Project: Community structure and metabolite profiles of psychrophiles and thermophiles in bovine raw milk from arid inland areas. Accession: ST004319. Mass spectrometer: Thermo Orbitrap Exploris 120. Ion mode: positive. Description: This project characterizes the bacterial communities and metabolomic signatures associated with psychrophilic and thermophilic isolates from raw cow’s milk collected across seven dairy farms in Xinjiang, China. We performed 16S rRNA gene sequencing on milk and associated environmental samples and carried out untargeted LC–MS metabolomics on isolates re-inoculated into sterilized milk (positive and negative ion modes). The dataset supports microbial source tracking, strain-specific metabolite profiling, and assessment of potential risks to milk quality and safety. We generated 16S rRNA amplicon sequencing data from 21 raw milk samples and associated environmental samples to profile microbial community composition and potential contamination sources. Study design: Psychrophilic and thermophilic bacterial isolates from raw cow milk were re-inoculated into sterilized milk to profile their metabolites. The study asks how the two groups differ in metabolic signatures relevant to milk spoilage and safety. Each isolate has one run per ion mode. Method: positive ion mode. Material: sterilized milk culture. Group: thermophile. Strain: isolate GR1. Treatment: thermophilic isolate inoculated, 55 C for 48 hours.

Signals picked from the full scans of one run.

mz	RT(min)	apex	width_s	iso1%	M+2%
798.571	7.14	2.5e5	9	-	-
737.505	7.14	2.2e5	5	-	-
199.181	7.14	1.6e5	3	-	-
895.733	7.15	1.9e5	3	-	-
613.389	7.15	1.6e5	3	-	-
536.141	7.15	1.1e5	4	-	-
858.827	7.15	2.7e5	5	-	-
683.395	7.15	2.2e5	2	-	-
858.626	7.15	2.2e5	3	-	-
102.128	7.15	2.0e5	5	-	-
423.363	7.15	1.6e5	4	-	-
956.630	7.15	1.5e5	3	-	-
674.487	7.16	3.2e5	6	-	-
799.559	7.16	3.0e5	1	-	-
717.525	7.16	2.5e5	16	-	-
844.211	7.16	2.3e5	7	-	-
788.541	7.16	1.9e5	3	-	-
385.333	7.16	1.9e5	4	-	-
445.367	7.16	1.7e5	9	-	-
864.658	7.16	1.2e5	3	-	-
410.234	7.16	3.7e5	4	-	-
778.159	7.16	3.3e5	5	-	-
406.330	7.16	2.5e5	10	-	-
844.014	7.16	2.0e5	2	-	-
646.502	7.16	2.0e5	4	-	-
891.567	7.16	1.8e5	2	-	-
226.181	7.16	1.7e5	6	-	-
541.453	7.16	1.6e5	3	-	-
689.200	7.16	1.6e5	3	-	-
864.807	7.17	3.0e5	3	-	-
111.522	7.17	2.3e5	2	-	-
628.501	7.17	1.9e5	4	-	-
701.409	7.17	1.8e5	4	-	-
316.322	7.17	1.8e5	9	-	-
656.619	7.17	1.5e5	2	-	-
413.289	7.17	1.3e5	2	-	-
782.956	7.18	2.9e5	3	-	-
971.709	7.18	2.7e5	3	-	-
840.408	7.18	2.1e5	1	-	-
789.621	7.18	1.9e5	13	-	-
707.259	7.18	1.9e5	4	-	-
731.492	7.18	1.8e5	3	-	-
845.545	7.18	1.5e5	6	-	-
833.243	7.18	1.4e5	2	-	-
555.555	7.18	1.3e5	3	-	-
563.338	7.18	2.7e5	5	-	-
973.199	7.18	2.3e5	5	-	-
722.524	7.18	2.2e5	6	-	-
651.507	7.18	1.9e5	3	-	-
780.975	7.18	1.9e5	5	-	-
189.092	7.18	1.9e5	5	-	-
694.484	7.18	1.7e5	4	-	-
672.527	7.18	1.4e5	2	-	-
131.534	7.19	2.0e5	11	-	-
836.804	7.19	2.0e5	2	-	-
615.372	7.19	1.6e5	2	-	-
554.552	7.19	2.9e5	16	-	-
798.321	7.19	2.9e5	8	-	-
655.363	7.19	2.7e5	5	-	-
820.602	7.19	2.6e5	3	-	-
501.378	7.19	2.4e5	17	-	-
814.574	7.19	2.1e5	2	-	-
697.991	7.19	1.8e5	3	-	-
594.684	7.19	1.7e5	3	-	-
832.243	7.19	1.5e5	10	-	-
719.012	7.19	1.3e5	2	-	-
710.484	7.19	1.3e5	3	-	-
781.366	7.20	2.2e5	3	-	-
298.275	7.20	2.0e5	3	-	-
760.585	7.20	2.0e5	4	-	-
158.154	7.20	1.9e5	7	-	-
611.342	7.20	1.8e5	1	-	-
239.150	7.20	1.6e5	3	-	-
857.213	7.20	1.5e5	3	-	-
114.066	7.20	1.5e5	3	-	-
715.429	7.20	1.4e5	3	-	-
455.503	7.20	1.2e5	2	-	-
103.620	7.20	1.1e5	2	-	-
972.759	7.20	1.3e5	3	-	-
615.141	7.20	1.3e5	2	-	-
558.449	7.21	2.0e5	5	-	-
617.514	7.21	1.7e5	3	-	-
784.310	7.21	1.7e5	5	-	-
687.502	7.21	1.4e5	2	-	-
844.604	7.21	2.8e5	11	-	-
860.409	7.21	1.9e5	3	-	-
559.546	7.21	1.3e5	3	-	-
548.364	7.21	2.2e5	8	68	-
689.160	7.21	1.6e5	7	-	-
859.419	7.22	2.6e5	8	-	-
536.358	7.22	2.3e5	7	-	-
308.259	7.22	3.3e5	2	-	-
776.576	7.22	3.2e5	3	70	-
816.790	7.22	2.3e5	5	-	-
856.615	7.22	2.2e5	3	-	-
781.531	7.22	1.7e5	2	-	-
670.636	7.22	1.7e5	5	-	-
474.827	7.22	1.5e5	2	-	-
850.025	7.23	2.8e5	3	-	-
376.320	7.23	2.2e5	3	-	-
844.805	7.23	1.7e5	2	-	-
737.505	7.23	3.0e5	2	-	-
245.227	7.23	2.9e5	3	-	-
844.013	7.23	2.6e5	3	-	-
111.522	7.23	2.3e5	7	-	-
942.711	7.23	2.0e5	1	-	-
539.416	7.23	2.0e5	4	-	-
828.199	7.23	2.0e5	3	-	-
876.692	7.23	1.8e5	3	-	-
855.622	7.24	2.2e5	3	-	-
131.975	7.24	1.6e5	5	-	-
717.446	7.24	1.8e5	3	-	-
495.390	7.24	1.4e5	4	-	-
778.159	7.25	2.4e5	7	-	-
693.527	7.25	2.0e5	7	-	-
880.750	7.25	1.8e5	12	-	-
207.018	7.25	1.3e5	8	-	-
817.581	7.25	3.2e5	5	-	-
858.828	7.25	2.8e5	2	-	-
865.007	7.25	2.6e5	8	-	-
858.426	7.25	2.3e5	15	-	-
239.150	7.25	2.0e5	7	-	-
596.169	7.25	1.6e5	1	-	-
391.285	7.25	1.5e5	4	-	-
731.492	7.25	1.3e5	3	-	-
858.626	7.26	3.2e5	3	-	-
496.271	7.26	2.6e5	6	-	-
937.511	7.26	2.4e5	42	-	-
779.350	7.26	2.3e5	3	-	-
407.338	7.26	2.3e5	1	-	-
667.178	7.26	2.2e5	17	-	-
974.187	7.26	2.2e5	3	-	-
868.714	7.26	2.0e5	11	-	-
753.425	7.26	1.9e5	10	-	-
124.093	7.26	1.7e5	7	-	-
451.364	7.26	1.7e5	4	-	-
607.391	7.26	1.5e5	3	-	-
299.062	7.26	2.8e5	3	-	-
149.045	7.26	2.6e5	2	-	-
859.219	7.26	2.6e5	3	-	-
429.090	7.26	2.4e5	3	-	-
816.389	7.26	2.2e5	5	-	-
840.407	7.26	2.0e5	2	-	-
814.689	7.26	1.8e5	9	-	-
336.313	7.26	1.8e5	5	-	-
189.091	7.26	1.6e5	2	-	-
646.502	7.26	1.4e5	3	-	-
603.317	7.27	2.3e5	3	-	-
350.343	7.27	2.2e5	5	-	-
381.341	7.27	1.9e5	3	-	-
814.573	7.27	1.8e5	2	-	-
845.006	7.27	1.7e5	3	-	-
865.207	7.27	2.9e5	6	-	-
343.212	7.27	2.9e5	3	-	-
855.215	7.27	2.8e5	3	-	-
855.025	7.28	1.4e5	2	-	-
615.141	7.28	1.3e5	3	-	-
675.976	7.28	2.1e5	2	-	-
280.163	7.28	1.6e5	1	-	-
689.200	7.28	1.4e5	1	-	-
301.202	7.29	2.1e5	1	-	-
797.082	7.29	2.0e5	3	-	-
840.008	7.29	2.0e5	2	-	-
242.248	7.29	2.0e5	2	-	-
829.189	7.29	1.7e5	2	-	-
689.160	7.29	1.6e5	1	-	-
591.500	7.29	1.5e5	2	-	-
382.442	7.30	3.7e5	7	-	-
613.390	7.30	2.5e5	10	-	-
920.590	7.30	1.7e5	4	-	-
722.526	7.31	3.6e5	11	-	-
778.760	7.31	2.7e5	1	-	-
656.228	7.31	2.5e5	4	-	-
648.346	7.31	2.3e5	10	-	-
595.158	7.31	2.0e5	5	-	-
482.371	7.31	1.2e5	3	-	-
782.164	7.31	2.6e5	1	-	-
862.433	7.31	2.5e5	9	-	-
814.575	7.31	2.4e5	5	-	-
816.790	7.31	2.2e5	3	-	-
328.358	7.31	1.8e5	2	-	-
102.128	7.32	2.2e5	9	-	-
158.154	7.32	1.8e5	3	-	-
843.413	7.33	3.3e5	5	-	-
594.160	7.33	3.3e5	6	-	-
780.774	7.33	3.0e5	2	-	-
817.383	7.33	2.7e5	3	-	-
859.221	7.33	2.5e5	1	-	-
226.181	7.33	2.1e5	8	-	-
406.331	7.33	1.9e5	2	-	-
844.212	7.33	3.1e5	8	-	-
545.403	7.33	2.2e5	5	-	-
784.310	7.33	2.0e5	4	-	-
129.066	7.33	2.0e5	4	-	-
124.093	7.33	2.0e5	3	-	-
828.399	7.33	1.9e5	2	-	-
876.692	7.33	1.9e5	2	-	-
152.995	7.33	1.8e5	4	-	-
763.380	7.33	1.8e5	4	-	-
487.326	7.33	1.7e5	3	-	-
